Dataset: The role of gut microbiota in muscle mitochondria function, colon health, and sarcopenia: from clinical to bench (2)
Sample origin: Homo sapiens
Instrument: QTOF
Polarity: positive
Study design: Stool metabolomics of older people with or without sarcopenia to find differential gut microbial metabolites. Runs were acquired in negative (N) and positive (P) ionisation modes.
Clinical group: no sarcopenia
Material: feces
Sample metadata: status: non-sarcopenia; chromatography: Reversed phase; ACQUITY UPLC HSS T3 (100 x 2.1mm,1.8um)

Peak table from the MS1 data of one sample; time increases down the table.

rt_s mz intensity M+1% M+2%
206 449.249 6.4e2 - -
207 314.175 6.6e2 - -
207 344.254 4.2e2 - -
207 253.036 4.2e2 - -
207 375.257 3.3e2 - -
208 494.283 3.6e2 - -
208 560.326 4.1e2 - -
208 213.112 3.2e2 - -
209 68.995 2.9e2 - -
209 269.137 5.3e2 - -
209 137.097 2.5e2 - -
210 165.091 8.4e2 - -
210 374.160 4.4e2 - -
210 123.081 3.6e2 - -
210 130.159 3.1e2 - -
210 211.095 3.1e2 - -
211 541.261 4.7e2 - -
211 151.075 3.9e2 - -
211 163.112 3.5e2 - -
211 131.930 2.5e2 - -
212 385.125 7.4e2 - -
212 121.101 5.4e2 - -
212 192.066 5.4e2 - -
212 98.962 3.2e2 - -
212 191.022 2.6e2 - -
213 253.105 3.5e2 - -
213 243.121 3.1e2 - -
214 131.085 4.4e2 - -
214 265.081 3.3e2 - -
214 191.107 8.9e2 - -
214 307.114 7.8e2 - -
214 253.146 6.2e2 - -
214 149.096 6.2e2 - -
214 323.158 5.8e2 - -
214 169.122 5.0e2 - -
214 107.967 4.3e2 - -
214 470.265 4.2e2 - -
214 67.055 2.7e2 - -
215 417.201 9.3e2 - -
215 344.253 7.7e2 - -
215 85.065 6.3e2 - -
215 439.184 6.2e2 - -
215 107.086 4.3e2 - -
215 211.095 4.1e2 - -
215 330.264 3.9e2 - -
215 309.131 3.1e2 - -
215 70.981 2.9e2 - -
215 502.169 6.8e2 - -
215 77.039 2.9e2 - -
216 68.995 3.0e2 - -
216 195.102 4.2e2 - -
217 453.342 5.9e2 - -
217 165.130 3.7e2 - -
217 125.025 3.2e2 - -
217 271.079 6.1e2 - -
217 169.085 3.2e2 - -
218 133.102 2.2e2 - -
219 207.100 8.5e2 - -
219 415.291 9.2e2 - -
219 377.273 4.1e2 - -
219 111.044 3.6e2 - -
219 77.039 3.2e2 - -
219 193.084 3.0e2 - -
220 125.096 9.0e2 - -
220 345.142 7.1e2 - -
220 283.153 5.6e2 - -
220 153.091 4.6e2 - -
220 265.038 4.4e2 - -
220 211.034 4.0e2 - -
220 107.049 3.9e2 - -
220 85.029 3.6e2 - -
220 213.112 3.6e2 - -
220 285.131 3.4e2 - -
221 348.143 8.1e2 - -
221 205.017 8.1e2 - -
221 241.104 7.1e2 - -
221 109.065 6.2e2 - -
221 321.094 5.5e2 - -
221 353.099 5.2e2 - -
221 369.073 4.8e2 - -
221 283.115 4.0e2 - -
221 257.137 3.6e2 - -
221 241.143 8.4e2 - -
221 127.075 6.1e2 - -
221 182.081 4.9e2 - -
221 648.377 4.8e2 - -
221 97.065 4.1e2 - -
221 100.076 3.7e2 - -
221 215.127 3.6e2 - -
221 155.070 3.6e2 - -
221 139.075 3.1e2 - -
222 95.049 7.1e2 - -
222 165.130 2.7e2 - -
222 125.060 2.5e2 - -
222 113.060 8.2e2 - -
222 211.133 8.0e2 - -
222 302.232 6.3e2 - -
222 265.105 6.2e2 - -
222 297.168 4.1e2 - -
222 267.158 3.7e2 - -
222 119.086 3.1e2 - -
222 131.950 2.9e2 - -
223 267.120 8.2e2 - -
223 123.081 5.1e2 - -
223 193.122 4.8e2 - -
223 53.020 3.5e2 - -
223 130.160 3.2e2 - -
224 81.033 4.8e2 - -
224 67.055 3.9e2 - -
224 255.121 3.3e2 - -
224 136.112 6.3e2 - -
224 265.141 5.9e2 - -
225 141.091 5.1e2 - -
225 93.070 4.5e2 - -
225 163.113 3.0e2 - -
225 338.967 5.0e2 - -
225 79.055 4.9e2 - -
225 133.102 3.4e2 - -
226 166.087 5.2e2 - -
226 388.269 5.1e2 - -
226 111.080 3.3e2 - -
226 347.203 3.2e2 - -
226 137.060 3.1e2 - -
226 85.029 2.4e2 - -
226 120.081 8.4e2 - -
226 183.138 6.4e2 - -
226 208.097 4.0e2 - -
227 251.174 3.9e2 - -
227 692.405 3.8e2 - -
227 126.999 2.6e2 - -
227 98.962 4.2e2 - -
227 193.973 2.5e2 - -
228 151.112 5.5e2 - -
228 205.122 4.4e2 - -
228 89.060 3.1e2 - -
228 309.131 2.8e2 - -
229 279.120 7.7e2 - -
229 107.967 4.6e2 - -
229 177.948 3.8e2 - -
230 109.101 5.8e2 - -
230 191.022 3.1e2 - -
231 172.134 6.0e2 - -
231 179.107 6.9e2 - -
231 71.050 4.2e2 - -
231 111.044 3.4e2 - -
231 113.097 3.4e2 - -
231 137.060 3.0e2 - -
232 95.086 5.8e2 - -
232 263.125 5.6e2 - -
232 220.100 4.7e2 - -
232 137.097 4.6e2 - -
232 199.095 4.0e2 - -
232 94.041 3.6e2 - -
232 71.953 3.5e2 - -
232 339.178 3.4e2 - -
232 111.081 3.3e2 - -
232 150.059 3.3e2 - -
232 243.121 3.1e2 - -
232 255.121 3.1e2 - -
232 201.111 2.4e2 - -
232 81.070 8.3e2 - -
232 155.107 7.7e2 - -
232 223.094 7.2e2 - -
232 199.133 5.9e2 - -
232 130.159 3.7e2 - -
232 443.130 3.6e2 - -
233 99.044 8.7e2 - -
233 534.167 5.4e2 - -
233 269.141 7.9e2 - -
233 72.081 5.4e2 - -
233 210.112 5.1e2 - -
233 194.115 4.9e2 - -
233 291.124 4.8e2 - -
233 237.148 4.2e2 - -
233 163.112 3.0e2 - -
234 188.128 5.9e2 - -
234 279.158 4.7e2 - -
234 259.939 3.2e2 - -
234 401.206 8.4e2 - -
234 157.050 6.3e2 - -
235 302.269 7.7e2 - -
235 701.391 7.2e2 - -
235 262.981 6.6e2 - -
236 274.595 7.9e2 - -
236 544.151 3.0e2 - -
236 335.163 7.5e2 - -
236 317.152 4.3e2 - -
238 125.096 5.1e2 - -
239 745.416 5.0e2 - -
239 109.101 3.7e2 - -
239 461.300 3.0e2 - -
239 98.962 2.9e2 - -
240 327.122 6.7e2 - -
240 379.249 5.3e2 - -
240 431.216 5.1e2 - -
240 381.726 4.6e2 - -
240 205.122 4.0e2 - -
240 223.094 3.7e2 - -
240 383.089 6.2e2 - -
240 241.105 4.5e2 - -
240 71.049 3.7e2 - -
240 69.995 3.6e2 - -
240 145.065 3.4e2 - -
240 177.948 3.4e2 - -
240 151.112 3.2e2 - -
241 205.086 6.9e2 - -
241 179.106 6.0e2 - -
241 278.036 5.1e2 - -
241 192.102 4.9e2 - -
241 196.032 4.5e2 - -
241 79.055 3.7e2 - -
241 107.086 3.6e2 - -
241 139.075 2.7e2 - -
241 255.159 5.7e2 - -
241 323.184 5.0e2 - -
241 237.059 4.7e2 - -
241 183.138 4.3e2 - -
241 369.129 3.4e2 - -
242 153.091 4.2e2 - -
242 141.091 3.7e2 - -
242 382.220 9.3e2 - -
242 297.168 5.5e2 - -
242 360.228 4.7e2 - -
242 107.967 4.1e2 - -
242 111.044 3.8e2 - -
242 297.131 3.6e2 - -
243 413.120 5.4e2 - -
243 283.152 3.7e2 - -
243 258.169 3.2e2 - -
243 255.121 3.1e2 - -
243 323.147 2.5e2 - -
244 376.138 6.2e2 - -
244 381.094 4.6e2 - -
244 299.146 3.2e2 - -
244 784.487 8.5e2 - -
244 275.118 6.0e2 - -
244 176.071 5.7e2 - -
244 403.740 5.6e2 - -
244 134.060 4.3e2 - -
244 77.039 4.0e2 - -
244 307.024 3.2e2 - -
244 309.167 2.4e2 - -
245 333.123 6.0e2 - -
245 291.113 5.8e2 - -
245 208.060 5.0e2 - -
245 250.045 4.7e2 - -
245 285.054 4.6e2 - -
245 449.101 4.5e2 - -
245 401.262 4.5e2 - -
245 93.070 3.7e2 - -
245 420.248 3.6e2 - -
245 198.023 3.1e2 - -
245 311.146 2.5e2 - -
245 349.118 6.2e2 - -
245 118.066 4.2e2 - -
245 91.055 4.1e2 - -
245 304.049 3.3e2 - -
245 113.513 3.3e2 - -
246 164.070 7.7e2 - -
246 339.178 4.1e2 - -
246 286.237 4.7e2 - -
247 109.101 8.0e2 - -
247 227.114 7.8e2 - -
247 281.174 6.4e2 - -
247 246.065 4.8e2 - -
248 423.275 6.3e2 - -
248 828.511 4.7e2 - -
248 212.071 5.8e2 - -
248 425.752 5.3e2 - -
248 94.041 4.9e2 - -
249 148.079 7.0e2 - -
249 199.133 6.2e2 - -
249 265.141 4.6e2 - -
249 85.065 4.0e2 - -
249 111.044 3.1e2 - -
249 213.149 4.3e2 - -
249 81.034 4.1e2 - -
249 130.159 4.0e2 - -
249 240.987 2.6e2 - -
249 107.049 2.5e2 - -
250 295.152 8.7e2 - -
250 221.115 8.4e2 - -
250 293.136 6.8e2 - -
250 127.075 5.4e2 - -
250 261.148 2.6e2 - -
251 239.089 4.1e2 - -
251 151.112 2.7e2 - -
251 175.028 4.4e2 - -
251 159.992 3.6e2 - -
251 139.075 2.8e2 - -
252 299.110 8.8e2 - -
252 445.289 7.4e2 - -
252 312.145 7.4e2 - -
252 123.081 5.7e2 - -
252 311.146 3.9e2 - -
252 97.065 3.8e2 - -
252 217.106 3.5e2 - -
252 163.113 3.2e2 - -
252 155.107 3.1e2 - -
252 269.136 2.5e2 - -
252 172.976 2.5e2 - -
253 71.050 3.6e2 - -
253 151.075 3.6e2 - -
253 193.122 3.6e2 - -
253 229.143 3.4e2 - -
254 299.147 3.0e2 - -
254 335.147 2.6e2 - -
254 211.133 6.6e2 - -
254 197.153 5.4e2 - -
254 102.969 3.9e2 - -
254 93.070 3.8e2 - -
255 267.158 4.0e2 - -
255 276.180 3.1e2 - -
255 469.779 5.4e2 - -
255 321.168 4.4e2 - -
256 467.302 6.3e2 - -
256 314.196 3.1e2 - -
256 309.168 2.7e2 - -
256 265.023 5.4e2 - -
256 650.395 3.2e2 - -
256 141.040 3.1e2 - -
257 266.107 7.4e2 - -
257 312.144 7.0e2 - -
258 251.125 7.1e2 - -
258 74.932 2.1e2 - -
259 491.791 4.7e2 - -
259 674.885 3.6e2 - -
259 489.314 5.1e2 - -
260 279.158 7.1e2 - -
260 405.245 3.6e2 - -
260 187.120 4.9e2 - -
260 694.422 2.8e2 - -
261 101.096 8.0e2 - -
261 696.898 3.2e2 - -
261 80.948 2.8e2 - -
261 83.086 7.2e2 - -
261 55.055 6.9e2 - -
262 264.075 7.5e2 - -
262 57.071 6.7e2 - -
262 343.103 6.1e2 - -
262 511.327 5.6e2 - -
262 245.123 5.5e2 - -
262 283.083 5.3e2 - -
262 175.028 3.1e2 - -
262 201.087 7.1e2 - -
262 513.804 5.2e2 - -
262 276.065 2.9e2 - -
263 337.169 6.5e2 - -
263 359.158 5.1e2 - -
263 593.198 4.3e2 - -
263 157.054 2.7e2 - -
264 108.074 3.4e2 - -
264 314.195 2.6e2 - -
264 219.138 2.7e2 - -
264 69.995 2.5e2 - -
265 344.149 8.8e2 - -
265 468.248 6.4e2 - -
265 302.986 5.6e2 - -
265 95.086 3.3e2 - -
265 533.340 5.2e2 - -
265 535.817 4.9e2 - -
265 235.000 4.3e2 - -
265 213.148 3.8e2 - -
265 332.207 3.6e2 - -
265 591.316 3.5e2 - -
265 323.184 3.3e2 - -
265 311.146 3.2e2 - -
267 277.141 5.2e2 - -
267 267.158 3.9e2 - -
268 135.098 9.1e2 - -
268 315.086 6.9e2 - -
268 555.353 5.6e2 - -
269 195.139 8.7e2 - -
269 141.040 3.1e2 - -
269 134.091 8.5e2 - -
269 258.129 7.6e2 - -
269 147.098 5.5e2 - -
269 133.084 4.8e2 - -
269 146.092 4.5e2 - -
269 319.152 4.1e2 - -
270 304.120 7.9e2 - -
270 180.081 4.3e2 - -
270 159.992 3.8e2 - -
270 282.139 7.2e2 - -
270 306.264 6.1e2 - -
270 337.162 5.0e2 - -
270 164.104 4.4e2 - -
271 225.148 8.4e2 - -
271 265.141 7.3e2 - -
272 255.159 4.5e2 - -
272 107.967 4.0e2 - -
272 99.044 4.5e2 - -
272 193.122 3.4e2 - -
273 251.164 2.5e2 - -
273 349.180 8.0e2 - -
273 95.049 4.7e2 - -
273 311.146 2.9e2 - -
274 197.117 5.3e2 - -
274 307.151 4.2e2 - -
274 599.380 4.1e2 - -
